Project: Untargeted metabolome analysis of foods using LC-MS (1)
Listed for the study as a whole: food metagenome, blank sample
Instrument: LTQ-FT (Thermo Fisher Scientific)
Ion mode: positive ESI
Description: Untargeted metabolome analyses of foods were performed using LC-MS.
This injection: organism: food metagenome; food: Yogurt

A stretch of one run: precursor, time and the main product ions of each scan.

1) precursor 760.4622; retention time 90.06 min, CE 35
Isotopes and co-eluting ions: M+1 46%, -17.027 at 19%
strong (>30%): 743.3138
medium (5-30%): 639.3575
weak (<5%): 725.1508 699.3980 655.3672 637.2113 417.0807 373.3714 269.3060

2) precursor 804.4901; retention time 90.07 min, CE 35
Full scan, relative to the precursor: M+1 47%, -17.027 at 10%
strong (>30%): 787.3126
medium (5-30%): 699.4868 683.0289
weak (<5%): 721.4413 683.7535 681.2869 593.3817 578.8715 443.3847 417.2053 375.1063 309.0316 278.9983 239.2421

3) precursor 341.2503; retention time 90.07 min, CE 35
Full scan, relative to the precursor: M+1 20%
strong (>30%): 323.2726
weak (<5%): 305.3032 299.1754 295.2689 247.2292 211.0589 187.1267 173.0148

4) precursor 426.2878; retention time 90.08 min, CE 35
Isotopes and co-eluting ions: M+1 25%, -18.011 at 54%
strong (>30%): 408.0186
medium (5-30%): 409.3173 393.3094 390.1476 385.4113 366.1106 359.3116 356.8278 315.1298 306.3083 292.9585 221.2181 190.8576 189.1899

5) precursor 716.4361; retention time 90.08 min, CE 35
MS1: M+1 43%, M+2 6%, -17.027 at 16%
strong (>30%): 700.2918 699.3011
medium (5-30%): 596.3011 595.1823 373.2245
weak (<5%): 681.1408 655.3185 611.2381 594.3826 417.1500 311.3322 225.0891

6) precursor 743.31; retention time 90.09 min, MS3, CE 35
strong (>30%): 699.2504 639.2408 373.1904
medium (5-30%): 724.6640 535.0312 445.2841 419.0854 417.3217 355.3004 353.2672 343.0995 311.2184 309.2141 295.3500

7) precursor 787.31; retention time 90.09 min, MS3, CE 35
strong (>30%): 683.2803 526.2184 416.7426 332.2882
medium (5-30%): 699.2477

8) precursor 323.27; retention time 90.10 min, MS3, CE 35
strong (>30%): 305.3453 247.3092 183.1099 169.1069
medium (5-30%): 295.2524 287.2741 277.2316 263.3484 245.1599 225.1541 211.2065 209.0665 197.0786 176.9890

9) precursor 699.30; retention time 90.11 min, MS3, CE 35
strong (>30%): 595.1049 567.3890 551.5272 507.4212 417.2777 375.2139 373.4471 327.0654 251.0147 225.0470
medium (5-30%): 401.1836 399.0309 353.1003 235.2283

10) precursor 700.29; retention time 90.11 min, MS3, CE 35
strong (>30%): 655.1461 595.3204 396.9664 373.1555 356.6637
medium (5-30%): 656.0638 479.2614 463.2747 382.3159 373.9963 327.2565 313.0891 249.4161 224.8916

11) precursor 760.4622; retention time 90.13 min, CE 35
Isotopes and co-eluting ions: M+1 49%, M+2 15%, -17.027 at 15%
strong (>30%): 743.2791
medium (5-30%): 639.3571 373.2877
weak (<5%): 655.3412 417.1237

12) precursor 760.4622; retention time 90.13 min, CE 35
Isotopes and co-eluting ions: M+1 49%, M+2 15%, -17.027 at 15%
strong (>30%): 744.3042
medium (5-30%): 743.3411 640.3173 639.4162 373.2604
weak (<5%): 700.2781 656.4481 417.0096 374.2327

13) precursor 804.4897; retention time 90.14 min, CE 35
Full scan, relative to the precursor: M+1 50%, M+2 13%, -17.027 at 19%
strong (>30%): 787.4251
medium (5-30%): 786.7078 683.3656 373.3303 308.9807
weak (<5%): 771.9498 743.6802 743.0157 699.4781 655.3235 577.0461 551.1468 489.0945 397.4908

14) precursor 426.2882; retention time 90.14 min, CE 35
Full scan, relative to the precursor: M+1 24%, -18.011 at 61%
strong (>30%): 408.0564 391.1507 389.9941
medium (5-30%): 408.8368 383.9883 372.9480 359.0487 341.8586 332.0614 288.0997 265.2602 237.3015 203.1107 148.9594

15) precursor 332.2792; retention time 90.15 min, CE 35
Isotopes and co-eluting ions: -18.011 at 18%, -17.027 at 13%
strong (>30%): 309.3828 279.2061 226.9960
medium (5-30%): 314.7596 300.9653 296.7036 287.1473 283.2126 239.0564 228.0854 220.7670 196.9890 169.0016 153.0689

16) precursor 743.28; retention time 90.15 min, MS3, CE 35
strong (>30%): 639.3636 373.2804 264.7556
medium (5-30%): 724.8973 655.4260 595.1917 542.4295 524.9968 491.3870 445.2208 401.3398 277.0880 271.1078 249.5132

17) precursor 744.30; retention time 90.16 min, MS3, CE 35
strong (>30%): 726.0596 725.4501 640.3635 639.3942 427.0468 420.3301 374.2877 328.2443 327.3777 310.9129
medium (5-30%): 595.1799 417.4730 373.0519 266.1736

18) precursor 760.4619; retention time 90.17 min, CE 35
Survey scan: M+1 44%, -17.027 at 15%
strong (>30%): 744.4565 743.6678
medium (5-30%): 742.8073 640.3116 638.9921 446.0687 376.4429 374.0977 373.3343
weak (<5%): 656.3901 604.2202 523.2288 462.0428 269.3102

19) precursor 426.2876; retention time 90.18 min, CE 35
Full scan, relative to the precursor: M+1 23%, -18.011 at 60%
strong (>30%): 409.1804 408.3313 390.9985 380.1919
medium (5-30%): 399.2295 366.2175 357.2809 339.0710 326.2870 322.9617 281.3261 271.0494 171.1017 143.1817

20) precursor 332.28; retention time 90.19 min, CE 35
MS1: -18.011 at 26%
strong (>30%): 314.2837 301.2476 279.1578
medium (5-30%): 315.2616 296.2312 283.0945 276.0876 265.1502 253.1948 244.1672 219.0935 169.1772 135.0903 112.8665

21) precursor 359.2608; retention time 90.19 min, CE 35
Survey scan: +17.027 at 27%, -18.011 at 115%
strong (>30%): 341.2794 251.2079
medium (5-30%): 265.2397 247.1948
weak (<5%): 323.0873 233.2533

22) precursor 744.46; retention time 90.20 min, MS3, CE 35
strong (>30%): 640.4984 639.4485 353.3254 330.3298 270.1066
medium (5-30%): 700.3687 534.4550 420.5292 359.1043 309.9720

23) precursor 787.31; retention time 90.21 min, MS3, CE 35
strong (>30%): 743.6873 684.7302 683.2930 639.4398

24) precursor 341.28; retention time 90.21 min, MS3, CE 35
strong (>30%): 323.7685 233.2684 172.9168
medium (5-30%): 323.1558 295.0795 251.1845 200.9291 194.3679 187.3910 149.2691 133.1505

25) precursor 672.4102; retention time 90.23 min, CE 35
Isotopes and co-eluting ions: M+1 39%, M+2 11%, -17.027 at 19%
strong (>30%): 655.2641
medium (5-30%): 551.2499
weak (<5%): 653.4220 611.2071 549.1476 507.1893

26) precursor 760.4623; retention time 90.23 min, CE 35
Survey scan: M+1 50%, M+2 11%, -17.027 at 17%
strong (>30%): 744.3785 743.2549
medium (5-30%): 700.2621 640.3336 639.4928
weak (<5%): 726.0134 655.8697 638.3413 596.3055 374.1340 373.1609 313.2447 312.1476 309.3109

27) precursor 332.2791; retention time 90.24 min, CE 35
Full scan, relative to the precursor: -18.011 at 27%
strong (>30%): 315.0668 314.1214
medium (5-30%): 304.2905 287.3265 283.2598 225.0501 209.2294 195.0607 186.8333 176.1687 161.0180 154.8900 123.0672 109.1044

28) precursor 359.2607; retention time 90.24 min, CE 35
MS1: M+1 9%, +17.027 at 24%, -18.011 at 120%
strong (>30%): 341.3094 251.2430
medium (5-30%): 265.3168 247.2303
weak (<5%): 323.2945 315.3270 187.0471

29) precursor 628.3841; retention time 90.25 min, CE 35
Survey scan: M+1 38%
strong (>30%): 611.3553
medium (5-30%): 610.7484 507.3381

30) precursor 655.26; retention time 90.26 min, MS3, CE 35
strong (>30%): 551.2315
medium (5-30%): 611.1384 507.4039 489.4949 390.4599 373.0609 315.3820 311.1085 271.1598 225.0913
weak (<5%): 549.4627 447.4008 339.3256 223.4315

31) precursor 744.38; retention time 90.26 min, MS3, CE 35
strong (>30%): 594.5501 475.6850 397.1560 373.1933 356.0056 246.4104

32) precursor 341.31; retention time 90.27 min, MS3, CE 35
strong (>30%): 323.4236 251.1701 233.1954 173.1457 120.8070 108.8601
medium (5-30%): 325.2462 255.5926 247.2611 202.9234 186.8565 162.8783 158.9478 149.1533

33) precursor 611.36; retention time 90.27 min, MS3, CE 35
strong (>30%): 507.3150 373.1235 264.9261
medium (5-30%): 578.3814 532.8372 375.5076 271.1021 267.2317 225.3612
weak (<5%): 523.1520 419.2404 309.1273 251.4854 191.1499

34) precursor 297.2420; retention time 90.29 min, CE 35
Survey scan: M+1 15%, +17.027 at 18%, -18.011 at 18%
strong (>30%): 279.2693
medium (5-30%): 239.0939 237.2037 221.2000
weak (<5%): 280.2149 261.1027 255.2781 211.1061 203.2547 197.1607 141.0438 139.0090 122.9555

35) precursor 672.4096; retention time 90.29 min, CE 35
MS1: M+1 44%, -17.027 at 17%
strong (>30%): 655.2877
medium (5-30%): 654.6055 551.3088
weak (<5%): 653.3494 611.2633 549.1563 417.2160 373.2712

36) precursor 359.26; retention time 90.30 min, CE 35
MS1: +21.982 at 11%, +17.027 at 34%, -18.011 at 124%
strong (>30%): 341.4106 251.2867
medium (5-30%): 340.7822 265.2477 247.2367
weak (<5%): 350.2188 342.1790 323.1908 209.1741 163.1786 110.9376

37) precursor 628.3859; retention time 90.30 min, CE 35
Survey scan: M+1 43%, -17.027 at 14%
strong (>30%): 611.2851
medium (5-30%): 507.2807
weak (<5%): 564.5580 251.2812

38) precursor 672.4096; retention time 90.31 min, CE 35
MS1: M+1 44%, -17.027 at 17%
strong (>30%): 656.2443 655.2347
medium (5-30%): 552.2198 551.3318
weak (<5%): 611.4572 568.1174 550.1656 418.1782 373.1562

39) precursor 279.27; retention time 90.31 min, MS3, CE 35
strong (>30%): 261.1874 243.2529 221.2054
medium (5-30%): 237.1121 203.0423 177.1259 174.8260 171.1129 168.9036 137.0615 135.0157 121.0503 94.9764 84.9893

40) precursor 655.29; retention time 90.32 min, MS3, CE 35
strong (>30%): 551.2272
medium (5-30%): 636.9517 611.4319 507.1240 447.5218 432.4855 373.3972 355.6010 313.0184 225.0429 221.1418
weak (<5%): 567.1805 323.1177 251.3385

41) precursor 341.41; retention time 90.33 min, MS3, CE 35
strong (>30%): 323.2039 299.4539 285.4001 251.3698 247.2004 233.1104 187.3023 162.8955 121.0105
medium (5-30%): 292.9267 170.9463 158.7399 133.0558 106.8598

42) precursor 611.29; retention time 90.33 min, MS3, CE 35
strong (>30%): 507.2678
medium (5-30%): 567.4060 504.5572 463.0908 403.4849 373.1871 311.1389 265.0290 255.0190 225.0256
weak (<5%): 400.6767 309.2209 251.2480 249.4125

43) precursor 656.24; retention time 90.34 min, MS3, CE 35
strong (>30%): 552.2831 551.2271 464.3177
medium (5-30%): 638.0743 612.4240 611.7454 593.4366 568.5673 448.3776 445.4398 418.1315 225.0934 221.1419 209.0051

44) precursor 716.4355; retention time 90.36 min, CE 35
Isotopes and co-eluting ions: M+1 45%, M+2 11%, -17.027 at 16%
strong (>30%): 699.2573
medium (5-30%): 595.3284
weak (<5%): 655.3932 593.3297 416.9532 401.1868 373.2930

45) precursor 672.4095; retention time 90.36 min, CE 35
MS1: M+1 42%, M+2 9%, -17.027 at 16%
strong (>30%): 655.3275
medium (5-30%): 551.1384
weak (<5%): 567.3091 373.2160

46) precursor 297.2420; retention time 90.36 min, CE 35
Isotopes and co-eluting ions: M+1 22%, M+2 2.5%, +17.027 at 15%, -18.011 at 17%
strong (>30%): 279.1645
medium (5-30%): 239.1856 237.2168 221.2429
weak (<5%): 280.0392 257.1320 255.3215 243.2471 241.2610 210.8896 197.0504 171.0672

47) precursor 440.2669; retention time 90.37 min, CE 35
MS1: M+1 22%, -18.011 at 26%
strong (>30%): 422.3648 421.3037
medium (5-30%): 423.5087 405.1107 386.8450 370.1725 351.3642 346.1026 339.3921 335.3670 294.7758 271.1900 267.1729 243.1084

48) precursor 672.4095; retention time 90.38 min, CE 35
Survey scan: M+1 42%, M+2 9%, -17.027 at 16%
strong (>30%): 656.2879 655.4186
medium (5-30%): 612.2606 551.6746
weak (<5%): 641.3039 637.1227 552.3668 548.8206 523.2066 417.7779 374.2268 226.2233 225.2231

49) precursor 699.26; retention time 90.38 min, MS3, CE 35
strong (>30%): 595.3481 507.1344 251.1703
medium (5-30%): 655.0577 611.4404 593.1169 567.1772 445.2498 427.2306 373.2654 353.0531 312.9971 295.3251 225.0304

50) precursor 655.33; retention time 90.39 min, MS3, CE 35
strong (>30%): 551.3913
medium (5-30%): 637.5856 611.5994 567.4286 446.8192 373.2982 359.4383 357.1456 355.4898 329.4906 313.1677 265.2921 225.2206 208.1064

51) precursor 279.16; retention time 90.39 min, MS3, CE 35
strong (>30%): 261.3191 243.3140 237.3425 221.3618 203.2206
medium (5-30%): 195.3729 182.9935 169.0196 161.1739 155.0091 149.2566 147.0971 108.9685 94.8966

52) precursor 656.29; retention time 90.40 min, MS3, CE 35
strong (>30%): 612.4671 552.3734 549.4431 507.3531 373.2911 270.1888 255.3147 250.1695
medium (5-30%): 638.4755 551.4434 550.3901 508.6267 447.2406 315.4722

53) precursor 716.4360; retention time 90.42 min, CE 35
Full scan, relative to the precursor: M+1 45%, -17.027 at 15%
strong (>30%): 699.3085
medium (5-30%): 595.3139
weak (<5%): 681.2758 655.2260 417.0846 401.2192 373.2289

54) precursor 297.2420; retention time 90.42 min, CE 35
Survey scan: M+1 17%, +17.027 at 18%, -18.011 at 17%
strong (>30%): 279.1585
medium (5-30%): 239.0985 237.2395
weak (<5%): 261.2614 255.2760 251.2943 221.1694 197.0339 183.2296

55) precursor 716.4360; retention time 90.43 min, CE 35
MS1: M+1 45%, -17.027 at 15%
strong (>30%): 700.2929 699.2578
medium (5-30%): 596.2916 595.3029
weak (<5%): 505.0823 416.9942 373.1792

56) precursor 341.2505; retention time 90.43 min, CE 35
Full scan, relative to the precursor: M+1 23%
strong (>30%): 323.3253
medium (5-30%): 305.2625 187.0081
weak (<5%): 169.0975 143.1023 124.9589 121.0391

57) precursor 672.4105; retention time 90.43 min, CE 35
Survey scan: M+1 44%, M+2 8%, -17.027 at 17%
strong (>30%): 656.2997
medium (5-30%): 655.2364 612.4002 552.3135 551.3094
weak (<5%): 631.8303 589.4715 265.0356 222.0823

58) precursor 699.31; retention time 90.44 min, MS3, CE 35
strong (>30%): 595.3588 373.3456
medium (5-30%): 655.3093 551.2476 505.0572 489.3907 463.4870 417.3943 329.4109 315.1969 277.3702 269.0623 227.3521 225.1709

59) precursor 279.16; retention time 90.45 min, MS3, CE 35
strong (>30%): 261.3101 235.3333 221.2868 183.0052 158.8169 155.1334 135.0691 123.1867
medium (5-30%): 237.0799 197.0034 173.0392 169.0361 149.1560 97.1751

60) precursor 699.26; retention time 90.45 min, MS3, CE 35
strong (>30%): 595.3625 373.1872
medium (5-30%): 680.7349 655.2728 567.5662 507.3738 489.1385 419.3137 417.3174 401.1462 375.2845 327.1859 267.2447 225.2484
